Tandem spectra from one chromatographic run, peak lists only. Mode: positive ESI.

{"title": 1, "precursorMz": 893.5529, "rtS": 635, "masses": [539.237, 540.244, 541.244, 583.223, 584.236, 615.251, 616.252, 617.266, 890.565, 893.558], "heights": [999, 427, 42, 92, 32, 271, 88, 33, 34, 337]}

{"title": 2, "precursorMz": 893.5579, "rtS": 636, "masses": [538.233, 539.242, 540.245, 541.251, 583.225, 614.253, 615.257, 616.258, 617.259, 893.552], "heights": [40, 999, 617, 80, 49, 38, 374, 165, 51, 331]}

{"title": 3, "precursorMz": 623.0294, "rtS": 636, "masses": [331.956, 393.969, 413.968, 455.990, 475.986, 477.989, 540.009, 558.013, 621.446, 623.032], "heights": [234, 504, 161, 264, 533, 395, 999, 603, 186, 992]}

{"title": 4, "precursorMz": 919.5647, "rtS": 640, "masses": [477.264, 579.259, 580.271, 591.260, 592.261, 639.285, 640.278, 677.297, 917.573, 919.561], "heights": [113, 147, 166, 999, 331, 296, 114, 268, 158, 304]}

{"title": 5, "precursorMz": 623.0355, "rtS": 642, "masses": [289.944, 331.950, 393.972, 415.963, 475.984, 477.993, 540.003, 541.004, 558.028, 623.035], "heights": [183, 230, 454, 171, 219, 340, 999, 180, 400, 786]}

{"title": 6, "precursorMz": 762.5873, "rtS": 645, "masses": [133.099, 270.169, 334.121, 538.327, 606.479, 650.462, 651.464, 759.613, 760.597, 762.588], "heights": [107, 106, 108, 169, 108, 243, 159, 124, 136, 999]}

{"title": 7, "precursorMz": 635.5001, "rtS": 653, "masses": [175.145, 421.345, 445.339, 617.488, 618.492, 619.498, 635.505], "heights": [43, 47, 27, 999, 377, 94, 323]}

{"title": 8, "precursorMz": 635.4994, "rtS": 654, "masses": [121.104, 137.135, 173.129, 175.143, 283.204, 445.331, 617.490, 618.491, 619.496, 635.494], "heights": [23, 27, 20, 68, 26, 22, 999, 392, 149, 336]}

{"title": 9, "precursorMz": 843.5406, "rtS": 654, "masses": [492.220, 503.241, 504.248, 521.252, 522.253, 564.225, 565.242, 566.247, 840.627, 843.543], "heights": [52, 511, 165, 127, 29, 33, 999, 380, 31, 62]}

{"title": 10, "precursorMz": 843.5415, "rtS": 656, "masses": [491.204, 503.243, 504.242, 521.255, 522.252, 564.237, 565.243, 566.245, 567.252, 843.541], "heights": [53, 654, 124, 115, 58, 55, 999, 375, 110, 99]}

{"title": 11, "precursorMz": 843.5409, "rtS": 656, "masses": [121.101, 491.200, 503.243, 504.249, 521.251, 522.258, 565.243, 566.248, 567.256, 843.539], "heights": [40, 60, 554, 177, 165, 52, 999, 464, 81, 71]}

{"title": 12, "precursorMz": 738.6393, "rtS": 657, "masses": [149.132, 159.115, 271.223, 273.222, 304.194, 423.360, 424.366, 425.360, 735.590, 736.588], "heights": [48, 44, 83, 39, 38, 999, 341, 96, 114, 47]}

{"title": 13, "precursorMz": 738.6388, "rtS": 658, "masses": [191.176, 239.049, 240.053, 257.058, 405.350, 406.349, 423.360, 424.370, 735.587, 736.599], "heights": [116, 116, 63, 66, 75, 70, 999, 434, 133, 139]}

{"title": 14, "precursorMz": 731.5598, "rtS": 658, "masses": [153.087, 293.207, 430.340, 431.332, 475.315, 661.520, 662.516, 717.582, 729.588, 731.560], "heights": [47, 118, 40, 91, 123, 42, 39, 39, 46, 999]}

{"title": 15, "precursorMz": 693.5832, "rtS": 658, "masses": [217.156, 233.195, 239.243, 267.186, 285.222, 405.351, 423.363, 424.367, 691.525, 693.583], "heights": [91, 88, 106, 91, 88, 128, 999, 217, 117, 88]}

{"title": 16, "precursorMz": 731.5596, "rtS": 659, "masses": [205.156, 234.178, 293.207, 325.202, 431.332, 432.316, 475.316, 476.322, 729.552, 731.556], "heights": [24, 24, 38, 27, 54, 33, 141, 27, 26, 999]}

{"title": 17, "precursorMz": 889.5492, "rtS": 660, "masses": [533.213, 534.221, 593.238, 594.243, 595.237, 610.246, 611.247, 612.252, 887.568, 889.544], "heights": [180, 70, 999, 400, 55, 68, 458, 153, 61, 62]}

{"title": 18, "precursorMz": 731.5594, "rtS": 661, "masses": [123.118, 167.139, 293.206, 294.217, 475.323, 476.318, 477.339, 715.563, 729.547, 731.558], "heights": [78, 96, 177, 109, 88, 144, 76, 102, 73, 999]}

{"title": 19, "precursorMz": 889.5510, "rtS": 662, "masses": [533.219, 561.214, 592.272, 593.241, 594.245, 595.243, 610.236, 611.251, 612.254, 887.576], "heights": [234, 82, 79, 999, 408, 82, 127, 644, 148, 129]}

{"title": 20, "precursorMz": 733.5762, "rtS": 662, "masses": [236.169, 293.207, 294.213, 423.354, 477.322, 715.571, 716.566, 717.581, 731.557, 733.576], "heights": [40, 999, 143, 58, 40, 192, 127, 61, 110, 90]}

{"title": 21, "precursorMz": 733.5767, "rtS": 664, "masses": [145.097, 217.190, 293.207, 294.209, 295.220, 715.561, 716.559, 717.579, 731.569, 733.572], "heights": [47, 39, 999, 190, 65, 349, 171, 53, 60, 112]}

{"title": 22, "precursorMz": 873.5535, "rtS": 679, "masses": [533.248, 535.234, 536.236, 564.233, 593.268, 594.247, 595.254, 596.260, 597.269, 873.552], "heights": [28, 525, 237, 26, 46, 275, 999, 280, 48, 456]}

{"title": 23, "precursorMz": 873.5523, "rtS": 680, "masses": [535.233, 536.235, 537.235, 594.250, 595.254, 596.258, 597.256, 873.552], "heights": [610, 221, 25, 317, 999, 338, 74, 495]}

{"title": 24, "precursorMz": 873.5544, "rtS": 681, "masses": [535.233, 536.234, 537.244, 592.271, 593.289, 594.243, 595.252, 596.258, 597.258, 873.549], "heights": [534, 168, 37, 21, 20, 258, 999, 387, 64, 330]}

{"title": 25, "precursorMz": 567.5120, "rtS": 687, "masses": [95.083, 282.277, 283.280, 284.295, 299.299, 309.324, 310.308, 311.315, 327.339, 567.510], "heights": [70, 999, 276, 99, 163, 121, 808, 273, 194, 269]}

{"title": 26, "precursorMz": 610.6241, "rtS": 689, "masses": [281.293, 282.277, 283.280, 299.302, 309.323, 310.309, 311.309, 327.334, 328.336, 565.566], "heights": [206, 792, 185, 451, 311, 999, 241, 469, 111, 120]}

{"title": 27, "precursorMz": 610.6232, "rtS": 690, "masses": [281.295, 282.277, 283.280, 299.304, 300.307, 309.324, 310.310, 311.314, 327.335, 565.568], "heights": [251, 999, 232, 455, 86, 276, 836, 141, 335, 137]}

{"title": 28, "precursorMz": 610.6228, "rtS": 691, "masses": [281.294, 282.276, 283.282, 299.303, 309.325, 310.309, 311.312, 327.336, 328.342, 565.566], "heights": [251, 979, 143, 309, 211, 999, 253, 310, 104, 86]}

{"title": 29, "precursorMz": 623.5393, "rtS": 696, "masses": [159.116, 218.155, 267.205, 405.349, 413.979, 455.988, 475.987, 477.991, 540.004, 622.030], "heights": [48, 47, 45, 93, 99, 59, 53, 60, 140, 999]}

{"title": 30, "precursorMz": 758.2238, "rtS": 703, "masses": [167.055, 225.041, 239.092, 281.048, 299.059, 300.064, 359.024, 415.041, 429.087, 503.105], "heights": [420, 333, 737, 231, 999, 274, 389, 189, 195, 170]}

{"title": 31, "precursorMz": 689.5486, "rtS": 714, "masses": [109.098, 149.043, 150.136, 163.150, 183.123, 229.196, 461.342, 462.341, 463.350, 689.554], "heights": [68, 68, 67, 84, 95, 100, 571, 98, 80, 999]}

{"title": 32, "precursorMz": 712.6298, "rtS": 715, "masses": [165.130, 217.153, 240.059, 377.318, 421.344, 422.348, 423.358, 439.353, 440.358, 459.324], "heights": [86, 101, 70, 88, 999, 381, 120, 453, 155, 135]}

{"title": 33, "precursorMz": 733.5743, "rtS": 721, "masses": [183.111, 194.091, 203.165, 437.341, 459.322, 477.337, 478.329, 715.566, 731.560, 733.571], "heights": [71, 65, 58, 486, 97, 292, 151, 55, 70, 999]}

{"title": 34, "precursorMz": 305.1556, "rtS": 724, "masses": [95.081, 119.082, 135.116, 137.086, 149.130, 177.132, 212.239, 264.219, 303.142, 305.156], "heights": [47, 67, 53, 48, 74, 48, 72, 91, 67, 999]}

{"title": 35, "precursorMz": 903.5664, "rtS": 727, "masses": [535.232, 536.232, 581.277, 607.253, 608.262, 623.251, 624.253, 625.265, 626.268, 903.571], "heights": [999, 334, 830, 279, 205, 353, 579, 704, 345, 805]}

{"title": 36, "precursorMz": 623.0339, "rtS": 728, "masses": [331.955, 393.975, 413.977, 455.984, 475.991, 477.988, 540.004, 541.003, 558.017, 623.033], "heights": [164, 137, 141, 197, 225, 398, 999, 145, 430, 974]}

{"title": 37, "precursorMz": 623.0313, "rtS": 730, "masses": [351.961, 393.970, 413.975, 415.973, 455.989, 475.993, 477.988, 540.004, 558.016, 623.033], "heights": [107, 243, 119, 188, 216, 299, 372, 999, 272, 934]}

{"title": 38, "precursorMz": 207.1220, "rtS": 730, "masses": [122.068, 124.084, 148.085, 149.081, 150.084, 152.094, 162.130, 165.110, 166.097, 207.121], "heights": [67, 169, 999, 160, 64, 68, 65, 620, 220, 71]}

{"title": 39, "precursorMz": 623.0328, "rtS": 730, "masses": [331.954, 393.970, 413.975, 415.972, 455.987, 475.992, 477.990, 540.004, 558.018, 623.031], "heights": [157, 229, 168, 168, 175, 174, 351, 999, 261, 881]}

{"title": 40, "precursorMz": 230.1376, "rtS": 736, "masses": [107.057, 124.084, 148.084, 149.065, 149.083, 150.074, 172.085, 189.110, 190.100, 230.137], "heights": [249, 69, 999, 59, 257, 78, 176, 380, 82, 981]}

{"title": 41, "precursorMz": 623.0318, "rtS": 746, "masses": [331.952, 393.970, 413.975, 455.985, 475.993, 477.988, 540.005, 541.007, 558.015, 623.032], "heights": [140, 208, 148, 186, 225, 390, 957, 154, 323, 999]}

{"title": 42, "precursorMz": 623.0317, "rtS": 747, "masses": [331.952, 393.969, 413.976, 415.970, 455.985, 475.994, 477.989, 540.005, 558.015, 623.031], "heights": [136, 209, 139, 158, 186, 214, 382, 999, 337, 989]}

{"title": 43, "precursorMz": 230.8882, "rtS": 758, "masses": [124.083, 148.086, 149.084, 167.949, 174.900, 188.002, 194.941, 204.945, 210.917, 228.928], "heights": [999, 889, 766, 267, 261, 267, 328, 267, 721, 283]}

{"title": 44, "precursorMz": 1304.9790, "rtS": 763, "masses": [602.012, 622.027, 683.946, 685.944, 701.965, 702.966, 703.966, 711.950, 724.988, 1304.986], "heights": [67, 169, 135, 75, 999, 135, 440, 167, 76, 236]}

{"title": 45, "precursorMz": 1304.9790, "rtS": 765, "masses": [622.027, 623.023, 683.948, 701.960, 702.960, 703.967, 711.953, 726.969, 883.301, 1304.981], "heights": [230, 77, 207, 999, 121, 534, 138, 84, 77, 386]}

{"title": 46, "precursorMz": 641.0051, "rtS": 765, "masses": [216.050, 223.060, 476.281, 518.734, 547.965, 579.478, 597.654, 602.020, 622.025, 641.000], "heights": [238, 211, 232, 211, 253, 253, 229, 999, 569, 217]}

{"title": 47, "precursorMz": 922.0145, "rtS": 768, "masses": [167.109, 297.870, 301.134, 323.920, 602.028, 622.024, 624.034, 711.933, 789.984, 922.009], "heights": [68, 95, 118, 66, 89, 363, 75, 75, 70, 999]}

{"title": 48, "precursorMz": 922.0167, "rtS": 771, "masses": [278.890, 301.131, 500.000, 528.895, 531.434, 564.906, 622.021, 676.174, 854.800, 922.012], "heights": [49, 67, 59, 49, 53, 59, 174, 86, 52, 999]}

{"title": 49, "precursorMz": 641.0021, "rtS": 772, "masses": [234.977, 310.989, 357.839, 417.867, 479.783, 555.896, 576.774, 602.004, 603.035, 622.029], "heights": [372, 352, 306, 357, 352, 377, 347, 688, 918, 999]}

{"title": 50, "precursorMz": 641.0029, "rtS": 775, "masses": [133.083, 393.976, 399.059, 448.803, 449.106, 483.038, 573.216, 582.004, 602.028, 603.032], "heights": [255, 237, 200, 197, 197, 206, 230, 203, 999, 218]}

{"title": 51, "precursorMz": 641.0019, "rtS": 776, "masses": [309.986, 336.803, 408.704, 442.470, 444.745, 478.395, 484.786, 500.728, 523.730, 602.020], "heights": [238, 202, 185, 228, 195, 290, 192, 208, 238, 999]}

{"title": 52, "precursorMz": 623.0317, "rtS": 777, "masses": [393.969, 413.976, 415.972, 455.986, 475.992, 477.988, 540.005, 541.008, 558.016, 623.031], "heights": [222, 147, 141, 192, 261, 384, 999, 129, 349, 992]}

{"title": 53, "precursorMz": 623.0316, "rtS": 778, "masses": [393.969, 413.975, 415.970, 455.987, 475.992, 477.988, 540.006, 541.008, 558.016, 623.032], "heights": [216, 151, 128, 184, 240, 374, 999, 110, 329, 983]}

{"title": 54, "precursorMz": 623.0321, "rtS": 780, "masses": [393.968, 413.976, 415.971, 455.986, 475.993, 477.988, 540.006, 541.008, 558.016, 623.031], "heights": [226, 138, 160, 201, 226, 371, 999, 125, 318, 925]}

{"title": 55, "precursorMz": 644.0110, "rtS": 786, "masses": [136.003, 193.028, 260.928, 271.023, 381.764, 405.131, 435.855, 601.997, 602.042, 644.014], "heights": [68, 64, 64, 66, 60, 68, 68, 87, 126, 999]}

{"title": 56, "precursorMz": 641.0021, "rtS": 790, "masses": [246.076, 258.033, 418.241, 432.862, 542.022, 602.021, 603.029, 622.028, 624.020, 641.005], "heights": [263, 211, 328, 221, 191, 999, 428, 298, 217, 422]}

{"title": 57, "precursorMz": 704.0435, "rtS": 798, "masses": [134.997, 285.017, 299.058, 305.017, 360.035, 487.010, 602.023, 644.014, 645.011, 646.016], "heights": [64, 49, 46, 46, 60, 52, 185, 999, 84, 49]}

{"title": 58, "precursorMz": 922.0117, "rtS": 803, "masses": [249.150, 255.066, 265.091, 440.940, 475.133, 602.022, 650.400, 724.844, 729.950, 922.013], "heights": [61, 68, 66, 65, 56, 91, 80, 56, 94, 999]}

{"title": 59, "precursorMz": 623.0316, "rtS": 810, "masses": [331.952, 393.970, 413.977, 415.972, 455.987, 475.993, 477.989, 540.007, 558.016, 623.033], "heights": [126, 238, 132, 139, 180, 246, 373, 999, 330, 871]}

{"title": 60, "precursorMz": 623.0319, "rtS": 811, "masses": [393.970, 413.976, 415.971, 455.987, 475.993, 477.989, 540.006, 541.008, 558.016, 623.032], "heights": [231, 144, 126, 185, 232, 377, 999, 128, 324, 944]}

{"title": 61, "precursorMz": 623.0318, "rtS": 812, "masses": [393.970, 413.977, 415.971, 455.987, 475.992, 477.989, 540.005, 541.009, 558.016, 623.031], "heights": [225, 152, 130, 199, 218, 390, 999, 115, 357, 893]}

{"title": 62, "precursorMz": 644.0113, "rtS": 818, "masses": [105.070, 182.979, 241.024, 270.931, 296.945, 359.244, 540.006, 556.963, 602.026, 644.010], "heights": [77, 64, 78, 69, 73, 65, 63, 70, 198, 999]}

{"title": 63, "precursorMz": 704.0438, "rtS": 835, "masses": [377.218, 390.977, 400.903, 456.919, 480.804, 559.980, 602.036, 644.010, 645.012, 646.030], "heights": [59, 61, 61, 58, 61, 58, 139, 999, 159, 90]}

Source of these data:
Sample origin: Atta texana
Acquired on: maXis
Sample: material: fungus garden; extract: dichloromethane-methanol (2:1); method: C18 reversed phase LC, maXis Q-TOF, ESI positive; setting: fungus garden layer D
Title: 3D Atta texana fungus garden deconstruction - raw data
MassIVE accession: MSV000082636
